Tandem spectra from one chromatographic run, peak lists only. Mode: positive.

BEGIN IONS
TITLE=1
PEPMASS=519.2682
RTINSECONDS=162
95.084 135
107.090 130
145.068 384
165.095 137
175.114 714
181.090 277
197.135 160
211.113 144
223.111 246
223.141 158
225.164 171
239.145 172
241.120 138
241.165 131
251.139 215
253.122 839
253.158 155
254.124 129
265.160 173
267.170 192
269.187 131
275.144 195
279.177 320
281.153 300
283.169 576
293.161 405
297.189 352
311.165 999
312.163 175
313.178 169
329.174 222
399.217 220
445.257 223
459.242 375
460.238 134
501.247 133
END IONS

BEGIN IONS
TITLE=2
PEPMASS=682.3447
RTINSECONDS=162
88.075 504
89.080 190
109.063 103
124.041 450
150.056 327
168.067 558
173.094 138
175.114 348
185.102 121
221.137 161
227.106 175
247.148 178
248.151 165
249.169 108
251.107 117
251.145 279
263.145 636
264.149 106
265.159 618
266.162 102
283.168 150
293.153 999
294.164 189
295.163 109
311.162 496
312.167 96
351.193 139
367.197 447
416.230 107
441.221 102
460.217 132
490.219 121
615.269 118
624.273 476
625.286 196
626.275 110
END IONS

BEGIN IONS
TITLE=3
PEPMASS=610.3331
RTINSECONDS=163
124.040 437
133.066 138
133.102 136
173.098 171
175.112 709
176.117 127
195.117 291
211.111 166
223.112 141
223.151 129
225.128 288
237.165 269
251.144 146
253.124 999
253.160 229
254.126 232
263.144 122
265.158 347
267.176 273
281.154 120
283.170 645
284.174 123
293.154 386
295.169 495
311.164 662
312.168 151
313.180 159
329.176 108
341.175 119
343.191 163
371.186 110
381.209 117
399.216 317
418.200 184
455.241 104
459.235 154
END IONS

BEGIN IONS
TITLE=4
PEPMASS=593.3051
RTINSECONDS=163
173.098 467
175.112 237
193.107 152
195.119 195
209.130 162
211.114 330
221.133 214
223.112 314
223.151 270
225.128 395
235.116 177
235.151 289
237.128 210
239.145 179
249.127 172
251.143 398
253.123 999
254.128 232
263.145 310
265.157 378
277.161 162
279.140 645
281.154 589
283.170 697
293.155 523
295.167 157
297.150 235
309.150 853
310.154 227
311.165 773
312.164 199
313.181 162
327.160 268
341.174 202
399.217 165
591.374 538
END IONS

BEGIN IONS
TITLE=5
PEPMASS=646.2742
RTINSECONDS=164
131.082 35
146.022 516
165.091 64
173.098 82
223.149 83
235.115 36
235.150 153
237.133 36
247.150 63
251.143 74
263.145 395
264.151 112
265.163 108
266.160 60
275.146 76
281.155 89
283.173 35
293.154 340
294.157 74
311.163 88
323.170 37
351.165 54
367.186 54
407.183 52
463.211 281
464.210 96
481.217 37
523.229 149
524.234 60
525.244 67
550.251 34
586.239 999
586.321 48
587.244 420
588.252 112
644.279 53
END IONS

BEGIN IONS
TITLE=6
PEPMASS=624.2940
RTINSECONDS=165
106.029 51
124.040 587
131.087 55
173.098 122
221.135 137
223.114 52
223.150 142
233.134 67
235.151 323
236.154 67
237.165 46
245.134 47
247.150 141
251.145 201
253.160 65
263.145 568
264.148 119
265.161 435
266.164 91
275.144 138
281.156 116
283.171 107
293.156 999
294.159 221
311.166 237
312.169 60
337.181 52
353.176 44
367.192 202
368.195 50
416.187 238
417.188 82
434.197 79
490.223 68
508.233 50
564.260 104
END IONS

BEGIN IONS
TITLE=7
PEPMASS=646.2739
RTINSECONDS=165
107.051 55
124.040 39
143.088 40
146.023 616
147.023 49
173.097 92
195.121 46
221.133 43
223.150 63
233.136 54
235.148 130
247.150 67
251.146 62
253.161 42
263.143 340
264.151 77
265.158 143
275.144 57
281.156 76
293.156 233
294.159 49
311.166 71
351.160 45
367.186 45
407.178 99
438.169 39
463.210 209
464.219 69
464.239 65
523.229 193
524.241 63
525.254 60
586.239 999
587.244 267
588.241 86
644.277 52
END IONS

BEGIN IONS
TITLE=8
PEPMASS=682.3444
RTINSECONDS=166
88.076 537
89.080 161
107.051 140
124.039 451
131.086 102
150.061 322
168.066 550
173.100 198
175.114 105
221.131 108
223.153 123
233.129 97
235.150 174
247.152 125
249.168 92
251.141 98
253.118 117
263.146 414
264.146 103
265.160 581
266.165 105
275.144 114
281.159 138
283.167 170
293.154 999
294.157 200
295.157 94
311.170 311
367.193 191
369.171 102
381.207 117
416.194 260
441.225 149
490.219 115
624.277 574
625.279 123
END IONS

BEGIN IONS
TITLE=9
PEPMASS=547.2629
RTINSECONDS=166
173.098 128
195.115 45
219.120 61
221.133 93
223.115 77
223.150 156
235.150 168
245.132 45
247.150 105
249.127 46
251.144 150
252.149 72
253.125 39
253.157 52
263.144 470
264.148 83
265.159 477
266.160 88
275.145 106
281.153 139
283.169 197
284.175 38
293.155 999
294.158 269
295.168 42
311.162 326
312.170 51
313.180 150
323.165 65
325.179 81
353.174 422
354.180 62
367.191 126
413.196 56
427.208 69
487.232 163
END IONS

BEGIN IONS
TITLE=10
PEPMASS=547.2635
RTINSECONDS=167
107.050 65
173.098 155
175.114 53
195.117 50
219.116 59
221.134 124
222.140 51
223.118 80
223.150 115
233.135 75
235.150 216
237.166 51
245.132 49
247.149 131
249.126 55
251.142 194
263.144 535
264.145 101
265.159 402
266.163 70
275.145 147
281.155 110
283.170 241
293.155 999
294.158 216
311.165 413
312.168 79
313.180 183
323.164 60
325.177 68
353.175 480
354.179 115
367.189 160
413.197 57
427.207 101
487.236 116
END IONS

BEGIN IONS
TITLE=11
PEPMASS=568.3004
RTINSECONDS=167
106.028 229
107.048 73
107.085 74
124.040 589
161.099 68
171.118 98
173.100 81
173.133 87
175.111 72
189.130 79
195.118 165
197.099 71
209.134 155
211.116 98
213.129 68
225.129 72
229.126 66
237.129 125
239.143 196
241.125 111
251.179 500
252.185 138
253.124 158
253.159 84
254.125 139
269.191 839
270.195 179
279.175 769
280.181 196
295.167 69
297.187 999
298.189 212
315.195 114
420.217 235
421.228 74
509.211 125
END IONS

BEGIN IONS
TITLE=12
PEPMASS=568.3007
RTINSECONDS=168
106.028 224
124.040 620
135.117 94
161.098 63
171.116 59
173.096 121
173.132 93
175.113 61
183.117 66
189.129 59
209.133 151
213.128 80
223.112 92
223.146 89
227.144 94
237.128 98
239.145 219
241.124 113
251.180 396
252.185 75
253.124 83
254.125 60
255.140 87
269.191 829
270.195 133
279.176 645
280.180 103
295.165 61
297.185 999
297.225 61
298.190 222
311.165 67
315.196 87
402.206 66
420.220 238
509.213 156
END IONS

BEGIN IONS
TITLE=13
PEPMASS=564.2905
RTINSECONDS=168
133.067 68
173.099 137
211.112 96
221.133 92
223.114 107
223.149 131
225.130 133
235.150 167
245.149 57
247.149 89
251.145 168
253.124 391
253.160 64
254.127 74
263.144 382
264.147 73
265.160 458
266.161 55
275.143 104
281.155 93
283.171 191
293.154 999
294.157 233
295.171 59
297.184 84
311.164 469
312.166 94
313.179 153
323.162 89
325.179 75
353.176 506
354.178 113
367.190 221
413.193 99
427.214 137
487.231 211
END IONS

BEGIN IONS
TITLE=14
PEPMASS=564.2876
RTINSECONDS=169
173.098 127
219.117 49
221.133 97
223.113 89
223.151 136
225.127 70
235.149 170
237.165 63
247.150 85
251.144 134
253.123 222
263.144 371
264.150 77
265.160 405
266.163 81
275.145 66
281.156 81
283.170 200
293.155 999
294.158 203
295.169 105
311.165 383
312.165 58
313.179 101
323.166 69
325.180 67
341.173 57
353.176 505
354.178 142
367.192 217
368.194 75
401.219 56
413.196 97
427.208 192
487.230 290
488.245 76
END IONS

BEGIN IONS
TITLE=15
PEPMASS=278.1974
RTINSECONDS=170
91.053 161
95.050 38
97.068 42
105.070 275
107.071 43
113.916 38
117.070 358
129.068 94
135.082 40
139.080 36
141.073 40
147.117 38
149.023 495
149.135 36
153.916 40
155.088 97
164.918 39
167.091 98
178.078 80
179.089 75
191.086 289
193.101 75
195.084 136
199.146 36
205.098 201
218.111 55
223.077 398
224.080 47
229.007 37
233.134 999
234.135 186
236.158 38
236.229 44
251.069 334
261.043 35
270.905 42
END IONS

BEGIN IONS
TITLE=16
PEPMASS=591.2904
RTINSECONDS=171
133.067 173
173.098 500
189.093 166
195.117 253
209.131 153
211.114 257
221.133 176
223.114 335
225.127 163
235.153 163
239.146 193
249.129 189
251.145 313
253.124 687
253.157 159
263.144 302
265.158 336
267.141 221
279.138 897
280.142 202
281.155 603
282.160 143
283.173 404
291.139 218
293.152 224
297.155 206
299.163 132
309.150 999
310.158 263
311.167 424
313.183 167
327.162 460
328.163 140
367.188 197
369.165 156
397.202 185
END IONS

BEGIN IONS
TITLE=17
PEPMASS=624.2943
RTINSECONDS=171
106.029 61
124.041 731
125.043 57
131.087 67
173.098 139
221.134 155
222.140 49
223.114 53
223.150 151
233.134 69
235.150 331
236.153 71
237.165 50
245.134 56
247.150 164
251.145 226
253.160 65
263.145 629
264.149 136
265.161 477
266.164 104
275.144 146
281.155 134
283.171 111
293.156 999
294.159 226
311.166 258
312.169 56
337.181 48
353.176 51
367.191 177
416.187 213
417.190 63
434.197 80
490.223 51
564.260 92
END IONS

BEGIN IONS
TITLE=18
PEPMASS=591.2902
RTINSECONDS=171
133.066 143
173.099 375
181.104 178
189.093 205
207.117 158
211.111 228
221.130 153
223.113 225
223.149 182
225.131 191
235.150 164
237.132 196
239.142 168
249.130 141
251.145 293
253.125 588
253.161 208
261.128 138
263.145 252
265.160 235
279.139 916
280.143 162
281.155 818
283.173 319
291.138 150
293.160 182
297.150 196
299.168 154
309.150 999
310.155 235
311.163 449
313.181 202
327.160 386
367.190 142
383.186 190
397.197 155
END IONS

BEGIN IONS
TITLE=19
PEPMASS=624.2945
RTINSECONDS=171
106.029 57
124.041 695
125.043 50
131.087 71
173.098 141
201.093 48
221.135 143
223.115 55
223.150 164
233.134 65
235.151 345
236.154 69
237.165 48
245.134 56
247.150 158
251.145 225
253.160 68
263.145 628
264.149 135
265.161 461
266.164 97
275.144 136
281.156 136
283.171 102
293.156 999
294.159 230
311.166 266
312.168 58
337.181 59
353.176 49
367.193 182
416.187 234
417.190 66
434.198 83
490.223 53
564.259 90
END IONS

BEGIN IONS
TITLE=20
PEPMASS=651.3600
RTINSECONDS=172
102.091 278
124.040 280
146.026 256
157.104 170
173.098 999
189.094 162
193.106 200
203.108 230
219.122 139
233.133 452
235.151 199
237.130 230
247.146 405
249.164 157
251.138 197
263.140 415
265.161 330
277.159 213
282.123 244
282.132 174
291.143 247
294.165 199
295.172 694
306.167 156
309.152 584
313.184 350
326.156 210
337.189 157
339.197 170
351.158 413
459.262 142
478.228 140
526.250 179
590.257 264
594.250 270
649.276 638
END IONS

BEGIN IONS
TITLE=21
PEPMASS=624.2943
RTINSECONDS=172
106.029 63
124.041 737
125.044 55
131.087 79
173.098 139
181.103 50
201.093 52
221.135 163
222.141 57
223.115 59
223.151 172
233.135 85
235.151 367
236.154 75
237.166 58
245.135 56
247.151 178
251.145 250
253.161 76
263.146 690
264.149 157
265.161 496
266.165 100
275.145 161
281.156 149
283.172 121
293.157 999
294.159 223
311.167 277
312.170 62
353.177 60
367.193 176
416.188 219
417.190 67
434.198 80
564.261 88
END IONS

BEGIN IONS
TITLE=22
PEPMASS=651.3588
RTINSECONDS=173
88.075 332
124.040 479
147.084 156
173.100 999
221.139 180
223.140 142
233.116 130
237.168 353
247.150 316
249.167 138
251.144 341
265.136 122
265.162 439
277.166 524
278.153 137
281.153 218
291.141 281
293.138 152
293.159 228
295.167 370
307.170 537
309.147 260
309.169 176
311.168 130
321.189 162
339.198 128
351.164 277
460.212 173
466.234 126
534.249 141
573.266 168
574.261 129
590.255 165
594.251 146
594.282 205
649.272 578
END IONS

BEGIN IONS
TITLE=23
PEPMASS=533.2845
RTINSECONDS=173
109.067 72
173.099 115
175.113 477
195.124 81
197.137 69
211.115 175
223.115 240
223.151 63
225.132 165
225.166 70
231.143 326
241.120 109
241.161 63
251.146 81
253.124 999
254.130 122
265.162 114
269.155 114
271.132 129
279.136 62
281.157 73
283.170 233
293.158 220
295.169 67
311.165 534
312.172 129
313.178 75
327.161 81
329.178 130
341.178 67
357.212 66
399.212 171
401.198 67
455.246 65
473.254 88
515.262 82
END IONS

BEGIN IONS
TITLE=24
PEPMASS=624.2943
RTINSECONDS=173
106.030 53
124.041 679
131.087 70
173.098 135
207.120 50
221.135 157
222.141 48
223.114 51
223.150 162
233.134 67
235.151 334
236.154 70
245.136 51
247.151 161
251.146 219
253.161 66
263.146 622
264.149 137
265.162 468
266.164 95
275.145 142
281.156 127
283.171 116
293.157 999
294.159 223
311.167 272
312.169 58
337.182 50
353.176 58
367.193 175
381.209 49
416.188 228
417.191 65
434.198 89
490.225 50
564.260 100
END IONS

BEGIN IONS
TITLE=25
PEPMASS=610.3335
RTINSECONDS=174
133.065 101
173.098 91
175.114 482
176.117 65
181.102 65
195.118 86
211.114 123
223.114 218
225.129 197
231.140 367
235.114 68
251.144 64
253.125 999
254.127 190
263.145 65
265.160 168
271.136 161
283.171 263
293.155 290
294.158 78
295.170 117
311.166 504
312.169 111
329.176 83
341.177 163
367.192 69
381.208 99
385.201 81
399.217 142
441.228 82
455.245 139
459.238 100
473.253 74
515.264 273
516.267 76
533.275 91
END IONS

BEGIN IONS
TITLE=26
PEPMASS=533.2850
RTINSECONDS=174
133.066 139
173.096 97
175.114 379
183.116 68
195.119 68
209.135 60
211.114 80
223.114 256
223.150 103
224.120 67
225.128 134
231.139 271
237.166 52
241.160 65
251.145 74
253.124 999
254.126 149
265.159 109
271.137 196
281.155 52
283.171 253
293.157 290
311.166 520
312.168 90
313.183 65
329.182 69
341.181 100
342.180 54
367.190 64
381.205 59
385.207 74
399.220 134
455.249 101
459.238 64
473.246 62
515.265 102
END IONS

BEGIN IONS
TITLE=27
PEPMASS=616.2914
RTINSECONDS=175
253.125 20
333.150 40
421.199 29
481.220 37
495.236 481
496.239 156
497.241 38
555.257 999
556.260 311
557.263 58
614.264 21
END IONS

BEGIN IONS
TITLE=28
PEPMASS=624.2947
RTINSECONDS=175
106.029 58
124.041 739
125.043 51
131.086 79
173.098 146
181.103 49
207.119 52
221.135 153
222.140 53
223.114 60
223.150 165
233.134 79
235.151 359
236.153 72
237.164 54
245.135 54
247.151 166
251.145 240
253.161 68
263.146 650
264.149 142
265.161 499
266.164 102
275.145 145
281.155 149
283.171 115
293.156 999
294.159 229
311.167 261
312.169 58
353.176 57
367.191 170
416.187 215
417.190 65
434.197 76
564.260 82
END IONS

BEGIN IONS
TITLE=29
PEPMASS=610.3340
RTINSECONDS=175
133.066 106
173.097 116
175.114 430
181.103 73
195.118 83
211.113 134
223.114 242
225.130 172
231.140 350
232.144 59
235.114 63
241.124 60
253.125 999
254.128 215
263.143 71
265.161 171
271.135 161
283.171 249
293.155 311
295.170 77
311.166 462
312.168 89
329.176 68
341.176 169
367.193 75
381.208 96
385.203 79
399.216 144
401.197 70
441.228 75
455.244 141
459.238 103
473.254 71
515.265 251
516.267 84
533.274 102
END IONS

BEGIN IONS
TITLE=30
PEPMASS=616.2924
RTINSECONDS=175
333.146 40
421.200 47
481.220 23
495.236 529
496.239 160
497.238 31
555.256 999
556.259 338
557.264 74
END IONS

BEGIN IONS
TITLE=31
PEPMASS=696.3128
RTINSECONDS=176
102.090 353
124.040 998
131.087 115
219.117 201
221.135 214
231.111 149
233.135 371
245.134 115
249.130 115
261.129 502
262.135 100
263.143 519
264.148 120
273.128 170
279.140 141
291.138 678
292.148 134
293.156 131
309.150 351
310.155 124
311.162 181
321.147 460
323.167 244
351.160 999
352.169 126
353.176 126
369.169 132
425.196 290
439.207 137
474.196 230
548.232 295
549.233 113
566.235 111
636.281 395
637.287 95
696.304 820
END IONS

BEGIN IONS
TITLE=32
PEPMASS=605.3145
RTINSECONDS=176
105.071 177
159.085 154
165.100 146
173.097 157
175.112 290
181.106 159
203.073 150
211.122 237
219.116 172
220.112 142
223.149 185
231.136 146
235.150 207
237.132 192
239.108 167
251.139 192
253.128 166
263.145 759
265.129 216
265.158 388
269.151 185
277.126 152
279.139 694
281.155 184
283.166 342
293.150 999
294.157 196
295.170 250
297.146 152
307.134 354
309.149 230
311.177 260
313.178 614
314.183 169
351.195 165
395.186 141
END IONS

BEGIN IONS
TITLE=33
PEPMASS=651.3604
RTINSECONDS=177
88.076 145
124.040 467
135.081 116
173.098 999
209.140 141
223.113 108
231.112 182
233.131 141
247.143 194
249.170 227
250.138 107
251.110 110
251.150 155
259.159 129
261.125 148
263.155 380
265.157 486
267.176 177
275.147 111
277.155 397
279.141 171
281.156 124
293.156 267
295.162 180
309.151 247
313.179 106
321.180 175
351.162 187
351.169 240
381.197 118
384.191 106
439.204 127
466.232 145
589.238 124
594.272 132
649.271 768
END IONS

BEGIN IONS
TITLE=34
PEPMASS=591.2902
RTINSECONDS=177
133.065 161
147.081 196
161.098 132
173.099 387
189.094 166
207.116 141
211.111 172
221.099 131
221.136 143
223.113 210
233.137 137
237.131 169
239.145 163
249.128 158
251.145 365
253.124 362
253.162 228
263.146 345
265.161 211
267.137 292
269.152 160
279.140 999
280.144 198
281.154 680
283.172 260
291.137 213
293.155 208
297.150 204
309.149 947
310.152 303
311.164 316
327.159 253
341.175 135
367.189 250
369.168 168
397.198 186
END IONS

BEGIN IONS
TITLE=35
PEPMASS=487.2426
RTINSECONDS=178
133.104 139
149.099 121
173.098 396
175.075 109
195.123 144
223.113 262
223.148 201
224.115 100
234.154 113
235.120 126
235.155 125
237.172 159
239.143 115
241.125 105
241.156 102
247.152 213
251.142 399
255.177 136
263.146 307
264.150 258
265.159 999
266.164 126
267.173 272
275.149 283
276.147 118
281.155 331
283.172 714
293.153 901
294.158 312
295.174 334
311.166 601
312.172 180
313.183 270
325.184 188
353.177 435
413.196 127
END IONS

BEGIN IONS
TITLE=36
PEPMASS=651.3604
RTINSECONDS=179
88.074 472
102.092 506
124.042 223
146.026 142
173.099 826
174.102 226
207.115 184
208.119 139
209.133 203
211.114 173
219.124 238
221.127 164
221.153 182
227.141 148
233.139 215
235.148 206
247.151 274
249.168 369
261.132 229
263.148 268
265.161 500
277.161 999
281.151 196
291.139 377
295.167 287
296.178 140
307.173 450
309.148 656
313.175 190
351.174 165
418.205 201
485.226 153
513.252 151
527.254 176
591.278 143
649.266 271
END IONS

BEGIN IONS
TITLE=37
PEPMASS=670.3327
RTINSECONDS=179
124.039 773
133.066 94
133.100 222
175.112 83
195.119 230
210.097 83
223.149 90
225.127 120
225.166 200
235.144 88
237.166 331
239.106 110
247.151 81
251.182 71
253.158 235
254.163 89
255.176 91
263.141 109
265.158 280
267.175 462
277.164 161
285.193 76
295.172 999
296.176 112
313.183 227
360.199 77
390.214 81
399.213 100
418.200 690
419.206 221
436.213 129
522.256 126
566.277 162
582.270 214
583.267 98
610.295 85
END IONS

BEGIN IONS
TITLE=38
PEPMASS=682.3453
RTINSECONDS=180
88.075 999
89.079 172
124.039 120
150.057 147
157.101 43
168.067 396
173.097 80
175.110 48
201.096 42
223.150 69
235.146 46
236.150 35
247.150 71
251.143 56
253.121 57
263.146 187
264.154 40
265.159 161
275.145 62
281.156 34
293.154 421
294.162 54
295.166 37
311.169 115
367.191 59
369.201 35
381.209 83
416.192 38
441.236 38
515.259 42
534.262 35
555.255 49
564.255 61
613.251 45
624.277 124
625.283 48
END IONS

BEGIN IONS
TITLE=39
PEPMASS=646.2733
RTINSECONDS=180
124.039 43
146.022 469
147.079 41
173.098 99
195.116 38
211.120 37
222.137 35
223.152 68
233.134 83
235.148 126
247.158 35
251.142 96
263.144 390
264.146 92
265.159 83
275.137 62
281.155 93
282.162 37
283.170 49
293.154 259
311.169 82
351.157 46
367.194 87
389.165 41
407.186 117
438.167 61
449.206 36
463.208 236
464.215 73
481.219 44
523.235 178
572.221 63
586.242 999
586.331 47
587.241 369
588.255 53
END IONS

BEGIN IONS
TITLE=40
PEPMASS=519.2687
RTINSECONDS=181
133.104 107
165.093 344
173.095 222
175.113 999
176.116 149
181.092 172
183.122 162
187.114 105
195.118 135
207.121 190
217.126 197
223.111 593
225.127 342
236.117 128
241.121 167
251.144 124
253.124 959
265.162 181
271.131 232
279.173 195
283.169 558
293.155 489
294.156 150
297.186 534
311.164 864
312.170 170
313.180 159
329.174 165
371.197 127
371.208 144
381.204 119
399.218 387
400.213 125
459.238 290
460.240 150
501.256 179
END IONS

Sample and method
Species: Euphorbia myrsinites
MS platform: Maxis II q-TOF
Preparation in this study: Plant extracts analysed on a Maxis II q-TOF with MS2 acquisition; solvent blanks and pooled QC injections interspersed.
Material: stem
Study: Various plant parts
Keywords: Euphorbia, LC-MS
